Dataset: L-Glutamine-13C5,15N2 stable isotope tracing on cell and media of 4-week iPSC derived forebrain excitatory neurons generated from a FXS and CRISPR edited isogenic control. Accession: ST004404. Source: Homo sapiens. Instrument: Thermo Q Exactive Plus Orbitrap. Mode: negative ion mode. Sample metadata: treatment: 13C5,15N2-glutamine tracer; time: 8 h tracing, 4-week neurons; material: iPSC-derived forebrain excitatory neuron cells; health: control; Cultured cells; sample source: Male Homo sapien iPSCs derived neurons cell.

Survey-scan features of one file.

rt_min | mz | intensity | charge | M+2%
10.16 | 77.968 | 5.9e4 | - | -
10.19 | 425.082 | 1.6e5 | 1 | 7
10.19 | 447.176 | 9.0e4 | 1 | 35
10.21 | 170.996 | 1.9e5 | - | -
10.21 | 158.060 | 6.6e4 | - | -
10.21 | 419.185 | 6.5e4 | - | -
10.21 | 152.001 | 6.4e4 | - | -
10.21 | 238.128 | 6.1e4 | - | -
10.21 | 474.195 | 1.4e5 | 1 | 4
10.23 | 78.958 | 1.7e5 | - | -
10.23 | 155.946 | 7.6e4 | - | -
10.23 | 484.097 | 5.7e4 | - | -
10.23 | 231.135 | 5.7e4 | - | -
10.26 | 462.116 | 1.8e5 | 1 | -
10.26 | 118.997 | 8.9e4 | - | -
10.28 | 174.954 | 1.4e5 | - | -
10.28 | 411.199 | 1.2e5 | - | -
10.31 | 94.003 | 2.1e5 | - | -
10.31 | 147.030 | 1.9e5 | - | -
10.31 | 140.046 | 1.8e5 | - | -
10.31 | 160.062 | 1.8e5 | - | -
10.31 | 135.030 | 1.5e5 | - | -
10.31 | 137.046 | 1.5e5 | - | -
10.31 | 76.003 | 1.4e5 | - | -
10.31 | 232.084 | 1.2e5 | - | -
10.31 | 176.046 | 1.1e5 | - | -
10.31 | 79.029 | 1.0e5 | - | -
10.31 | 115.014 | 1.0e5 | - | -
10.31 | 153.030 | 9.8e4 | - | -
10.31 | 84.019 | 9.5e4 | - | -
10.31 | 149.054 | 9.0e4 | - | -
10.31 | 132.039 | 8.7e4 | - | -
10.31 | 97.003 | 8.2e4 | - | -
10.31 | 207.088 | 7.9e4 | - | -
10.31 | 118.004 | 7.8e4 | - | -
10.31 | 143.035 | 7.8e4 | - | -
10.31 | 126.030 | 7.8e4 | - | -
10.31 | 212.057 | 7.7e4 | - | -
10.31 | 178.073 | 7.5e4 | - | -
10.31 | 119.043 | 7.4e4 | - | -
10.31 | 106.048 | 7.0e4 | - | -
10.31 | 136.014 | 6.8e4 | - | -
10.31 | 182.056 | 6.7e4 | - | -
10.31 | 84.027 | 6.6e4 | - | -
10.31 | 126.904 | 6.3e4 | - | -
10.31 | 174.041 | 6.2e4 | - | -
10.31 | 187.073 | 6.1e4 | - | -
10.31 | 234.100 | 6.0e4 | - | -
10.31 | 201.089 | 5.9e4 | - | -
10.31 | 127.014 | 5.7e4 | - | -
10.31 | 217.084 | 5.6e4 | - | -
10.33 | 117.020 | 2.2e5 | - | -
10.33 | 189.041 | 9.2e4 | - | -
10.33 | 103.002 | 9.1e4 | - | -
10.33 | 158.054 | 7.8e4 | - | -
10.33 | 141.030 | 7.2e4 | - | -
10.33 | 163.051 | 7.0e4 | - | -
10.33 | 160.070 | 6.8e4 | - | -
10.33 | 168.041 | 6.8e4 | - | -
10.33 | 149.082 | 6.6e4 | - | -
10.33 | 165.066 | 5.8e4 | - | -
10.35 | 87.044 | 3.9e5 | - | -
10.35 | 173.957 | 2.2e5 | - | -
10.36 | 321.167 | 1.1e5 | 1 | -
10.38 | 96.968 | 3.4e5 | - | -
10.38 | 162.959 | 2.2e5 | - | -
10.38 | 74.992 | 1.9e5 | - | -
10.38 | 228.932 | 1.1e5 | - | -
10.38 | 122.966 | 9.8e4 | - | -
10.38 | 156.943 | 7.5e4 | - | -
10.38 | 140.034 | 5.8e4 | - | -
10.40 | 180.957 | 1.4e5 | - | -
10.40 | 194.939 | 6.4e4 | - | -
10.40 | 246.930 | 5.9e4 | - | -
10.43 | 117.020 | 1.4e5 | - | -
10.43 | 135.030 | 1.4e5 | - | -
10.43 | 182.047 | 9.4e4 | - | -
10.43 | 239.106 | 8.3e4 | - | -
10.43 | 168.980 | 8.0e4 | - | -
10.43 | 267.101 | 7.8e4 | - | -
10.43 | 212.057 | 7.5e4 | - | -
10.43 | 197.083 | 6.6e4 | - | -
10.43 | 172.070 | 6.4e4 | - | -
10.45 | 232.925 | 2.7e5 | - | -
10.48 | 116.927 | 8.4e4 | - | -
10.48 | 162.055 | 5.8e4 | - | -
10.48 | 194.905 | 5.7e4 | - | -
10.52 | 228.089 | 2.7e5 | - | -
10.52 | 117.020 | 2.0e5 | - | -
10.52 | 135.030 | 1.7e5 | - | -
10.52 | 176.046 | 1.7e5 | - | -
10.52 | 94.003 | 1.6e5 | - | -
10.52 | 147.029 | 1.5e5 | - | -
10.52 | 243.100 | 1.5e5 | - | -
10.52 | 229.084 | 1.3e5 | - | -
10.52 | 148.062 | 1.3e5 | - | -
10.52 | 241.084 | 1.3e5 | - | -
10.52 | 232.084 | 1.3e5 | - | -
10.52 | 143.035 | 1.3e5 | - | -
10.52 | 155.035 | 1.3e5 | - | -
10.52 | 240.089 | 1.2e5 | - | -
10.52 | 218.068 | 1.2e5 | - | -
10.52 | 255.100 | 1.2e5 | - | -
10.52 | 104.024 | 1.0e5 | - | -
10.52 | 79.029 | 1.0e5 | - | -
10.52 | 244.084 | 1.0e5 | - | -
10.52 | 144.019 | 9.8e4 | - | -
10.52 | 192.077 | 9.2e4 | - | -
10.52 | 227.105 | 8.8e4 | - | -
10.52 | 76.003 | 7.9e4 | - | -
10.52 | 137.071 | 7.7e4 | - | -
10.52 | 94.040 | 7.7e4 | - | -
10.52 | 172.070 | 7.7e4 | - | -
10.52 | 258.100 | 7.7e4 | - | -
10.52 | 257.116 | 7.4e4 | - | -
10.52 | 164.065 | 7.3e4 | - | -
10.52 | 146.046 | 7.2e4 | - | -
10.52 | 251.105 | 7.2e4 | 1 | -
10.52 | 238.085 | 6.9e4 | - | -
10.52 | 178.073 | 6.9e4 | - | -
10.52 | 231.089 | 6.8e4 | - | -
10.52 | 259.095 | 6.8e4 | - | -
10.52 | 222.078 | 6.7e4 | - | -
10.52 | 256.084 | 6.5e4 | - | -
10.52 | 215.068 | 6.5e4 | - | -
10.52 | 294.112 | 6.5e4 | - | -
10.52 | 149.071 | 6.5e4 | - | -
10.52 | 254.105 | 6.4e4 | - | -
10.52 | 108.032 | 6.4e4 | - | -
10.52 | 151.039 | 6.3e4 | - | -
10.52 | 234.100 | 6.2e4 | - | -
10.52 | 227.069 | 6.0e4 | - | -
10.52 | 160.070 | 6.0e4 | - | -
10.52 | 221.068 | 5.8e4 | - | -
10.52 | 229.073 | 5.8e4 | - | -
10.55 | 312.008 | 4.5e5 | - | -
10.55 | 282.994 | 1.5e5 | - | -
10.55 | 198.954 | 1.3e5 | - | -
10.55 | 138.987 | 1.2e5 | - | -
10.55 | 103.998 | 7.5e4 | - | -
10.55 | 216.934 | 7.0e4 | - | -
10.55 | 365.931 | 6.6e4 | - | -
10.55 | 135.970 | 6.4e4 | - | -
10.57 | 209.976 | 2.4e5 | - | -
10.57 | 118.997 | 1.9e5 | - | -
10.57 | 262.954 | 1.5e5 | - | -
10.57 | 166.043 | 1.0e5 | - | -
10.57 | 168.960 | 7.4e4 | - | -
10.57 | 96.044 | 5.9e4 | - | -
10.60 | 110.969 | 4.0e5 | - | -
10.60 | 150.962 | 1.4e5 | - | -
10.60 | 128.967 | 1.1e5 | - | -
10.60 | 135.030 | 1.1e5 | - | -
10.60 | 141.030 | 6.5e4 | - | -
10.60 | 419.129 | 6.3e4 | 1 | -
10.62 | 287.954 | 4.7e5 | - | -
10.62 | 270.939 | 3.8e5 | - | -
10.62 | 366.927 | 2.4e5 | 1 | 9
10.62 | 290.947 | 1.3e5 | - | -
10.62 | 340.931 | 1.1e5 | 1 | -
10.62 | 348.917 | 9.5e4 | 1 | 6
10.62 | 90.991 | 7.5e4 | - | -
10.62 | 220.940 | 7.0e4 | - | -
10.62 | 192.961 | 6.2e4 | - | -
10.62 | 315.009 | 5.6e4 | - | -
10.63 | 289.949 | 2.0e5 | 1 | -
10.64 | 269.943 | 7.6e4 | - | -
10.67 | 208.937 | 1.2e5 | - | -
10.67 | 390.982 | 4.8e5 | 1 | 5
10.67 | 389.986 | 1.0e5 | - | -
10.69 | 260.874 | 1.0e5 | - | -
10.69 | 255.100 | 9.4e4 | - | -
10.69 | 134.915 | 6.5e4 | - | -
10.70 | 240.089 | 7.5e4 | - | -
10.70 | 246.100 | 6.0e4 | - | -
10.72 | 158.046 | 2.2e5 | - | -
10.72 | 225.089 | 1.9e5 | - | -
10.72 | 228.089 | 1.7e5 | - | -
10.72 | 117.020 | 1.6e5 | - | -
10.72 | 230.105 | 1.4e5 | - | -
10.72 | 135.030 | 1.3e5 | - | -
10.72 | 199.073 | 1.3e5 | - | -
10.72 | 226.073 | 1.1e5 | - | -
10.72 | 143.035 | 9.7e4 | - | -
10.72 | 229.084 | 9.7e4 | - | -
10.72 | 232.084 | 9.0e4 | - | -
10.72 | 115.029 | 9.0e4 | - | -
10.72 | 219.088 | 8.9e4 | - | -
10.72 | 242.105 | 8.7e4 | - | -
10.72 | 187.073 | 8.7e4 | - | -
10.72 | 224.094 | 8.5e4 | - | -
10.72 | 220.084 | 8.4e4 | - | -
10.72 | 149.054 | 8.0e4 | - | -
10.72 | 215.093 | 8.0e4 | - | -
10.72 | 218.104 | 7.7e4 | - | -
10.72 | 212.057 | 7.6e4 | - | -
10.72 | 123.066 | 7.2e4 | - | -
10.72 | 172.070 | 6.7e4 | - | -
10.72 | 149.071 | 6.7e4 | - | -
10.72 | 115.014 | 6.6e4 | - | -
